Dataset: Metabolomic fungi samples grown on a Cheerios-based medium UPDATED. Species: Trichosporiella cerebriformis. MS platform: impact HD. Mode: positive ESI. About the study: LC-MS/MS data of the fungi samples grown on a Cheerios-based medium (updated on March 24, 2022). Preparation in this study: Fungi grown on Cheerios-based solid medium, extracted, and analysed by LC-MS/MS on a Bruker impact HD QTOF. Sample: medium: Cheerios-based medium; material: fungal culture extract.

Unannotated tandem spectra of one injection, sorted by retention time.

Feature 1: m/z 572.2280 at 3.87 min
- major, >25%: 205.049 / 282.076 / 486.154 / 504.165 / 505.168
- minor, <25%: 123.043 / 125.059 / 187.039 / 206.052 / 209.078 / 283.080 / 293.117 / 303.101 / 321.110 / 322.114 / 349.104 / 367.116 / 405.120 / 430.131 / 458.154 / 487.159 / 506.171

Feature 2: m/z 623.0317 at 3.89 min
- major, >25%: 477.990 / 540.005 / 558.016 / 623.032
- minor, <25%: 125.990 / 289.943 / 290.925 / 331.952 / 351.959 / 353.955 / 373.964 / 393.971 / 413.978 / 415.968 / 455.985 / 457.982 / 475.993 / 494.006 / 541.006

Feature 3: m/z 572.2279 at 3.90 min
- major, >25%: 187.038 / 205.049 / 282.077 / 321.112 / 486.155 / 504.166 / 505.168
- minor, <25%: 123.041 / 188.043 / 206.052 / 283.078 / 293.122 / 303.104 / 305.117 / 322.113 / 349.108 / 367.120 / 405.121 / 430.131 / 468.145 / 487.157 / 506.172

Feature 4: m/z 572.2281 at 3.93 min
- major, >25%: 187.038 / 205.049 / 282.076 / 321.112 / 486.154 / 487.158 / 504.166 / 505.169
- minor, <25%: 283.078 / 293.117 / 303.102 / 322.116 / 349.108 / 367.117 / 389.176 / 405.119 / 430.128 / 440.151 / 468.143 / 469.147 / 488.162 / 506.170

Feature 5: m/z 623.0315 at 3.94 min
- major, >25%: 477.989 / 540.005 / 558.016 / 623.032
- minor, <25%: 287.945 / 289.943 / 331.954 / 351.962 / 353.960 / 393.968 / 413.978 / 415.974 / 455.987 / 457.990 / 475.995 / 541.007

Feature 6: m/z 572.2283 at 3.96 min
- major, >25%: 187.039 / 205.049 / 282.076 / 321.112 / 486.155 / 487.159 / 504.166 / 505.169
- minor, <25%: 206.052 / 283.078 / 293.117 / 303.100 / 322.117 / 343.115 / 349.108 / 367.119 / 405.119 / 430.132 / 440.149 / 468.146 / 488.160 / 506.172

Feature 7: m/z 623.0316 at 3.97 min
- major, >25%: 477.989 / 540.007 / 558.018 / 623.033
- minor, <25%: 137.057 / 331.952 / 343.116 / 351.962 / 393.970 / 413.979 / 415.977 / 455.984 / 457.990 / 475.992 / 541.010 / 559.020

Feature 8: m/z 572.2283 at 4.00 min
- major, >25%: 205.049 / 282.076 / 321.113 / 486.155 / 487.159 / 504.166 / 505.170
- minor, <25%: 123.041 / 187.039 / 188.042 / 195.098 / 206.051 / 223.093 / 283.080 / 293.117 / 303.100 / 322.113 / 349.107 / 367.118 / 430.127 / 468.144 / 506.170

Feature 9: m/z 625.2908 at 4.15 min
- major, >25%: 622.030 / 625.292
- minor, <25%: 418.116 / 477.991 / 540.007 / 558.016 / 623.034

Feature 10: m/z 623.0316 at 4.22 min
- major, >25%: 477.991 / 540.006 / 558.017 / 623.032
- minor, <25%: 123.081 / 134.060 / 152.072 / 155.070 / 289.943 / 331.954 / 351.962 / 393.970 / 413.976 / 415.973 / 455.988 / 457.985 / 475.994 / 478.986 / 541.008

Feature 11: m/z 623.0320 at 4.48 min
- major, >25%: 477.990 / 540.006 / 558.018 / 623.032
- minor, <25%: 97.065 / 181.083 / 269.934 / 289.945 / 331.955 / 333.950 / 351.954 / 393.969 / 413.982 / 415.970 / 455.987 / 457.979 / 475.994 / 478.978 / 541.010

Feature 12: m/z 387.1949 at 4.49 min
- major, >25%: 175.014 / 331.130
- minor, <25%: 67.053 / 83.050 / 97.065 / 107.087 / 121.101 / 123.078 / 127.114 / 132.064 / 139.077 / 147.115 / 149.020 / 169.087 / 176.014 / 179.107 / 183.065 / 197.080 / 231.080 / 255.117 / 275.068 / 332.136

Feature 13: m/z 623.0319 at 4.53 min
- major, >25%: 477.989 / 540.008 / 558.017 / 623.033
- minor, <25%: 123.041 / 287.948 / 331.952 / 333.951 / 351.960 / 353.956 / 371.970 / 373.963 / 393.970 / 413.974 / 415.974 / 437.197 / 455.991 / 457.991 / 475.994 / 541.010 / 559.025

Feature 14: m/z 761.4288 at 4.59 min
- major, >25%: 389.177 / 761.431
- minor, <25%: 113.059 / 115.074 / 123.040 / 123.079 / 138.062 / 181.083 / 197.081 / 209.075 / 211.093 / 227.125 / 253.138 / 255.122 / 267.121 / 279.120 / 313.120 / 329.153 / 390.180 / 415.191 / 575.307 / 576.304

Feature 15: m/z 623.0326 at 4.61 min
- major, >25%: 477.988 / 540.006 / 623.032
- minor, <25%: 287.947 / 331.955 / 333.951 / 393.971 / 413.978 / 415.971 / 455.987 / 457.979 / 475.992 / 541.010 / 558.018

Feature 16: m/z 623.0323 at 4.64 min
- major, >25%: 455.076 / 473.086 / 515.098 / 540.006 / 623.032
- minor, <25%: 289.944 / 331.952 / 393.969 / 413.975 / 415.079 / 415.970 / 427.080 / 445.093 / 455.987 / 456.080 / 474.089 / 475.992 / 477.990 / 516.100 / 517.103 / 541.012 / 558.016

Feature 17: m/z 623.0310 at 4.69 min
- major, >25%: 477.989 / 540.005 / 623.032
- minor, <25%: 123.043 / 137.057 / 181.085 / 209.078 / 289.944 / 331.952 / 351.962 / 393.971 / 413.979 / 415.972 / 455.987 / 457.980 / 475.992 / 478.991 / 541.006 / 558.015

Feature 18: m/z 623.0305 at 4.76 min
- major, >25%: 477.989 / 540.007 / 623.033
- minor, <25%: 289.942 / 331.955 / 333.950 / 351.961 / 353.959 / 393.971 / 395.965 / 413.978 / 415.973 / 455.986 / 457.985 / 475.989 / 541.008 / 558.015 / 559.014

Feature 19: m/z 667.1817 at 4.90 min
- major, >25%: 455.076 / 456.080 / 515.099 / 557.122 / 599.133 / 600.138 / 631.159 / 649.172 / 650.173
- minor, <25%: 123.041 / 259.062 / 271.060 / 317.119 / 425.066 / 427.082 / 473.091 / 516.101 / 558.128 / 601.140 / 617.147 / 632.163 / 651.183

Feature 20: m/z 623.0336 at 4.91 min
- major, >25%: 540.006 / 558.017 / 623.032
- minor, <25%: 97.065 / 113.058 / 123.041 / 139.075 / 289.942 / 331.954 / 349.964 / 351.961 / 393.971 / 413.978 / 415.971 / 455.989 / 457.984 / 475.993 / 477.987 / 478.979 / 541.006 / 559.024

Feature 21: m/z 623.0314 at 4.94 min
- major, >25%: 540.006 / 623.033
- minor, <25%: 97.063 / 123.042 / 123.079 / 290.928 / 294.244 / 322.241 / 331.952 / 351.959 / 353.951 / 386.101 / 393.969 / 413.979 / 415.970 / 455.986 / 457.983 / 475.994 / 477.991 / 478.984 / 541.012 / 558.016

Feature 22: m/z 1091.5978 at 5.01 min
- major, >25%: 1091.599
- minor, <25%: 113.062 / 115.078 / 123.043 / 123.080 / 137.058 / 137.096 / 169.123 / 181.083 / 195.098 / 211.062 / 251.128 / 255.120 / 268.124 / 309.167 / 369.190 / 523.365 / 531.245 / 703.388 / 725.404 / 737.350 / 923.462

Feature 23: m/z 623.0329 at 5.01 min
- major, >25%: 477.988 / 540.007 / 558.015 / 623.032
- minor, <25%: 123.041 / 123.079 / 137.056 / 209.078 / 290.925 / 294.242 / 322.240 / 331.953 / 351.957 / 393.971 / 395.969 / 413.976 / 415.971 / 455.983 / 457.979 / 475.991 / 541.009

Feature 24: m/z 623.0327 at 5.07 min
- major, >25%: 540.005 / 623.032
- minor, <25%: 123.041 / 289.946 / 290.927 / 294.243 / 322.239 / 329.957 / 331.956 / 351.958 / 393.971 / 395.969 / 413.975 / 415.971 / 455.985 / 457.981 / 475.991 / 477.991 / 478.982 / 541.009 / 558.017 / 621.419

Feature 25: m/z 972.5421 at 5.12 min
- major, >25%: 320.161 / 346.176 / 360.191 / 445.244 / 502.268 / 542.299 / 638.386
- minor, <25%: 199.107 / 223.107 / 245.128 / 261.122 / 321.166 / 347.181 / 397.246 / 446.247 / 539.319 / 543.304 / 639.387 / 756.429 / 841.483 / 842.484 / 912.514

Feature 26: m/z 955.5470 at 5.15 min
- major, >25%: 300.192 / 346.177 / 360.191 / 445.244 / 446.246 / 542.296 / 624.373 / 841.481
- minor, <25%: 199.108 / 277.155 / 301.192 / 318.182 / 347.177 / 397.241 / 482.296 / 528.284 / 539.324 / 543.305 / 625.374 / 638.384 / 756.429 / 842.480

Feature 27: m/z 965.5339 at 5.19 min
- major, >25%: 300.192 / 334.176 / 346.175 / 360.193 / 445.245 / 446.248 / 528.281 / 542.298
- minor, <25%: 199.107 / 318.181 / 347.180 / 397.244 / 443.229 / 482.299 / 516.285 / 539.319 / 543.299 / 624.372 / 638.390 / 639.390 / 756.435 / 841.483

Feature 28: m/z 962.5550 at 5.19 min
- major, >25%: 300.192 / 334.176 / 346.177 / 360.192 / 445.244 / 542.297 / 638.387
- minor, <25%: 199.107 / 301.195 / 318.181 / 347.178 / 397.243 / 431.229 / 446.249 / 482.298 / 528.279 / 539.316 / 624.371 / 639.393 / 756.424 / 841.484 / 842.484

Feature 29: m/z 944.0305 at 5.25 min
- major, >25%: 263.138 / 346.176 / 445.245 / 638.387
- minor, <25%: 123.040 / 199.107 / 264.142 / 318.181 / 327.199 / 347.178 / 360.192 / 397.248 / 446.247 / 539.319 / 542.299 / 543.300 / 601.333 / 639.387 / 756.423 / 841.484 / 842.487 / 912.521

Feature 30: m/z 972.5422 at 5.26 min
- major, >25%: 334.177 / 346.176 / 360.192 / 445.244 / 516.283 / 542.297 / 624.372
- minor, <25%: 199.107 / 259.145 / 261.123 / 335.181 / 361.194 / 397.245 / 446.248 / 457.245 / 539.318 / 543.300 / 756.427 / 841.483 / 842.481 / 875.468 / 912.517

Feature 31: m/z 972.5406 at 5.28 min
- major, >25%: 334.176 / 346.175 / 360.192 / 445.244 / 446.248 / 542.297 / 624.371
- minor, <25%: 199.107 / 261.123 / 318.181 / 335.179 / 347.179 / 361.194 / 397.245 / 457.244 / 516.281 / 539.318 / 543.301 / 625.375 / 756.430 / 841.481 / 842.485

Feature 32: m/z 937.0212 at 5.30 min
- major, >25%: 277.153 / 278.159 / 346.176 / 431.228 / 445.244 / 624.379
- minor, <25%: 123.042 / 123.080 / 211.092 / 251.127 / 318.179 / 360.192 / 446.245 / 457.244 / 483.255 / 539.319 / 542.297 / 742.411 / 756.427 / 806.447 / 807.450 / 934.478

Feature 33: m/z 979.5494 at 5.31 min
- major, >25%: 334.176 / 346.176 / 360.192 / 445.244 / 516.281 / 542.297 / 638.387
- minor, <25%: 199.107 / 231.149 / 318.181 / 335.179 / 347.178 / 361.194 / 397.244 / 446.247 / 457.244 / 539.319 / 543.299 / 601.334 / 639.390 / 756.429 / 841.481

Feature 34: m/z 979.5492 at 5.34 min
- major, >25%: 169.123 / 334.176 / 346.176 / 360.192 / 445.244 / 542.297 / 638.387
- minor, <25%: 199.108 / 231.148 / 261.123 / 318.181 / 335.180 / 397.246 / 446.248 / 457.246 / 516.283 / 539.318 / 543.303 / 639.391 / 756.426 / 841.482 / 842.486

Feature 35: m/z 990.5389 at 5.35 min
- major, >25%: 334.176 / 346.175 / 445.244 / 446.247 / 538.262 / 539.274 / 897.449 / 898.454
- minor, <25%: 113.060 / 137.056 / 199.107 / 253.107 / 259.143 / 335.180 / 347.180 / 360.192 / 397.241 / 638.383 / 639.393 / 841.476 / 842.495 / 899.464

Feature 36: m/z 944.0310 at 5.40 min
- major, >25%: 277.154 / 346.177 / 360.193 / 445.245 / 624.370
- minor, <25%: 84.081 / 199.108 / 261.125 / 278.159 / 318.182 / 347.178 / 397.245 / 446.248 / 459.258 / 468.283 / 539.321 / 542.299 / 543.302 / 587.320 / 625.375 / 756.424 / 841.482

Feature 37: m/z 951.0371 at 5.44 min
- major, >25%: 277.154 / 346.177 / 445.245 / 638.387
- minor, <25%: 199.107 / 278.157 / 318.182 / 347.182 / 360.191 / 361.194 / 397.244 / 446.249 / 459.263 / 539.321 / 542.298 / 543.303 / 601.337 / 639.395 / 756.430 / 841.483 / 842.485 / 912.518

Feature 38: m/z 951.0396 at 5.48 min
- major, >25%: 277.155 / 346.176 / 360.193 / 445.245 / 638.391
- minor, <25%: 199.107 / 278.160 / 294.181 / 318.183 / 347.181 / 383.220 / 397.247 / 446.246 / 459.259 / 539.317 / 542.298 / 589.288 / 639.392 / 653.366 / 756.437 / 841.489 / 842.480

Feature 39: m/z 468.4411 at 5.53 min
- major, >25%: 311.294 / 368.353 / 369.356 / 468.442
- minor, <25%: 85.065 / 89.059 / 102.091 / 123.115 / 133.085 / 312.298 / 328.321 / 329.325 / 370.360

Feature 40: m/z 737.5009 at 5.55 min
- major, >25%: 737.504
- minor, <25%: 99.043 / 111.079 / 123.041 / 123.078 / 137.058 / 165.088 / 181.083 / 184.070 / 197.080 / 237.108 / 255.120 / 306.280 / 307.154 / 309.130 / 353.155 / 377.266 / 381.152 / 419.186 / 423.203 / 439.197 / 735.382

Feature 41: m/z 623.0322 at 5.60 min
- major, >25%: 477.990 / 540.005 / 623.033
- minor, <25%: 137.058 / 289.943 / 290.924 / 295.155 / 323.147 / 331.955 / 351.957 / 353.958 / 393.971 / 413.979 / 415.973 / 455.989 / 457.979 / 475.994 / 478.992 / 541.009 / 558.013 / 559.021 / 620.446

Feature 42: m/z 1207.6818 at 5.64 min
- major, >25%: 1207.682
- minor, <25%: 95.049 / 97.063 / 109.098 / 123.043 / 123.080 / 137.058 / 149.095 / 157.089 / 169.126 / 187.134 / 195.099 / 223.094 / 253.136 / 255.124 / 311.151 / 323.183 / 337.230 / 487.256 / 743.428 / 835.423 / 1021.568

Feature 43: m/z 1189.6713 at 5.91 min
- major, >25%: 1189.670
- minor, <25%: 111.083 / 123.081 / 125.060 / 139.076 / 169.123 / 170.127 / 181.081 / 181.121 / 195.100 / 197.079 / 221.112 / 295.156 / 443.234 / 515.097 / 545.351 / 576.299 / 725.414 / 835.427 / 836.433 / 1022.553 / 1187.635

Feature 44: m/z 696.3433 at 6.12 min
- major, >25%: 123.039 / 525.178 / 581.242 / 582.244 / 637.301 / 659.291
- minor, <25%: 137.057 / 181.083 / 195.100 / 209.077 / 223.095 / 237.110 / 255.117 / 337.024 / 365.189 / 369.296 / 381.189 / 399.195 / 407.245 / 409.220 / 638.307 / 660.288

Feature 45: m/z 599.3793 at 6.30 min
- major, >25%: 123.041 / 230.117 / 232.133 / 276.123 / 294.133 / 304.118 / 322.128 / 378.191 / 546.303 / 548.321
- minor, <25%: 169.048 / 204.137 / 233.136 / 248.129 / 258.115 / 260.130 / 277.128 / 278.137 / 302.105 / 323.132 / 331.153 / 350.196

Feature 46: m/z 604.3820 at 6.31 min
- major, >25%: 602.367 / 604.382
- minor, <25%: 546.304 / 547.307 / 548.318

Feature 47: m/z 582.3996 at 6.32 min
- major, >25%: 230.118 / 276.123 / 302.103
- minor, <25%: 123.041 / 179.033 / 204.137 / 206.081 / 209.078 / 228.103 / 231.120 / 232.133 / 237.111 / 258.113 / 260.091 / 274.109 / 277.126 / 303.107 / 304.112 / 320.112 / 322.129 / 332.186 / 376.179

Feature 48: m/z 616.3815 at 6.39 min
- major, >25%: 616.382
- minor, <25%: 123.041 / 137.057 / 181.084 / 195.099 / 197.077 / 221.115 / 235.131 / 244.134 / 246.148 / 255.121 / 290.138 / 293.137 / 313.163 / 329.158 / 336.143 / 341.161 / 369.175 / 560.318 / 561.326 / 562.334 / 563.342

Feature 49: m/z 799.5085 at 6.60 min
- major, >25%: 407.241 / 488.300 / 799.508
- minor, <25%: 123.040 / 137.057 / 151.072 / 181.083 / 184.074 / 195.101 / 209.076 / 219.123 / 237.109 / 251.125 / 253.108 / 261.220 / 266.149 / 279.159 / 360.220 / 408.247 / 489.299 / 663.408 / 664.414

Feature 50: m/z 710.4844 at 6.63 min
- major, >25%: 284.127 / 286.143 / 302.139 / 312.122 / 330.133 / 348.145 / 358.129 / 376.139 / 386.196 / 394.150 / 404.208
- minor, <25%: 256.133 / 260.128 / 285.131 / 303.140 / 304.154 / 314.140 / 331.138 / 332.148 / 358.200 / 377.142 / 450.213

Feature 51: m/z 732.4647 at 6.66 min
- major, >25%: 730.451 / 732.465
- minor, <25%: 674.388 / 675.391 / 676.401

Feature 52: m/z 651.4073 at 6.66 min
- major, >25%: 649.393 / 651.408
- minor, <25%: 223.095 / 279.155 / 521.272 / 593.330 / 595.346 / 596.348

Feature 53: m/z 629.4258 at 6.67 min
- major, >25%: 203.070 / 221.082 / 277.143 / 305.138
- minor, <25%: 123.041 / 161.059 / 175.074 / 181.083 / 193.085 / 197.078 / 204.072 / 231.067 / 249.076 / 249.148 / 263.128 / 278.147 / 295.152 / 323.147 / 329.156 / 341.157 / 351.218 / 379.212

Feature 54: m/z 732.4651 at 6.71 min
- major, >25%: 477.318 / 732.464
- minor, <25%: 123.042 / 123.080 / 137.057 / 181.082 / 183.060 / 184.074 / 195.101 / 197.075 / 209.079 / 211.092 / 223.095 / 295.153 / 311.146 / 329.159 / 369.185 / 387.200 / 478.323 / 729.491 / 730.448 / 730.512

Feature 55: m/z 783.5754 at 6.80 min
- major, >25%: 123.040 / 184.073
- minor, <25%: 122.095 / 123.081 / 137.057 / 181.084 / 197.079 / 209.078 / 223.093 / 237.107 / 251.126 / 253.104 / 255.119 / 295.151 / 309.136 / 369.190 / 385.184 / 403.196 / 409.214 / 413.267 / 423.201 / 425.214

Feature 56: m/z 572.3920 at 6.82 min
- major, >25%: 572.393
- minor, <25%: 121.062 / 122.096 / 123.041 / 137.057 / 181.082 / 183.062 / 193.084 / 195.099 / 197.080 / 202.123 / 209.078 / 220.132 / 223.097 / 248.129 / 255.119 / 266.139 / 313.160 / 400.246 / 460.267 / 512.372 / 513.377

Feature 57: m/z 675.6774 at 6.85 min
- major, >25%: 338.343 / 339.346
- minor, <25%: 109.099 / 123.040 / 135.116 / 163.148 / 181.082 / 193.084 / 195.103 / 197.076 / 209.079 / 223.097 / 237.111 / 255.118 / 295.147 / 303.305 / 321.314 / 323.145 / 329.155 / 341.157 / 385.185 / 673.505

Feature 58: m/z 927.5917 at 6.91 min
- major, >25%: 927.592
- minor, <25%: 123.040 / 151.072 / 181.082 / 195.100 / 209.078 / 219.123 / 237.107 / 266.148 / 279.160 / 407.239 / 408.244 / 441.212 / 483.260 / 597.446 / 616.382 / 617.382 / 663.406 / 705.430 / 706.442 / 925.463 / 925.636

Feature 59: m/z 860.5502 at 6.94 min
- major, >25%: 860.550
- minor, <25%: 804.486 / 805.488 / 858.535

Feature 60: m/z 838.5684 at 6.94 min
- major, >25%: 338.139 / 356.150 / 384.144 / 402.155 / 403.157 / 420.165 / 448.161 / 458.219 / 514.280
- minor, <25%: 340.155 / 374.158 / 385.146 / 412.211 / 430.150 / 440.208 / 449.164 / 459.220 / 476.226 / 504.225 / 515.283 / 532.292 / 634.359

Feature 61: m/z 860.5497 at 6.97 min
- major, >25%: 858.535 / 860.550
- minor, <25%: 802.469 / 804.487

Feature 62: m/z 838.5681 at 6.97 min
- major, >25%: 310.145 / 338.138 / 356.149 / 384.145 / 402.154 / 403.157 / 412.211 / 420.164 / 440.207 / 448.161 / 458.218 / 459.220 / 486.284 / 514.283 / 588.352
- minor, <25%: 123.041 / 374.158 / 385.144 / 400.140 / 430.152 / 430.224 / 456.201

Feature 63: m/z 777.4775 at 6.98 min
- major, >25%: 777.477
- minor, <25%: 123.041 / 137.056 / 181.082 / 184.075 / 197.078 / 209.079 / 251.124 / 253.100 / 255.121 / 321.102 / 367.106 / 377.158 / 387.200 / 423.166 / 433.224 / 714.492 / 721.417 / 723.429 / 724.434 / 774.514 / 775.519
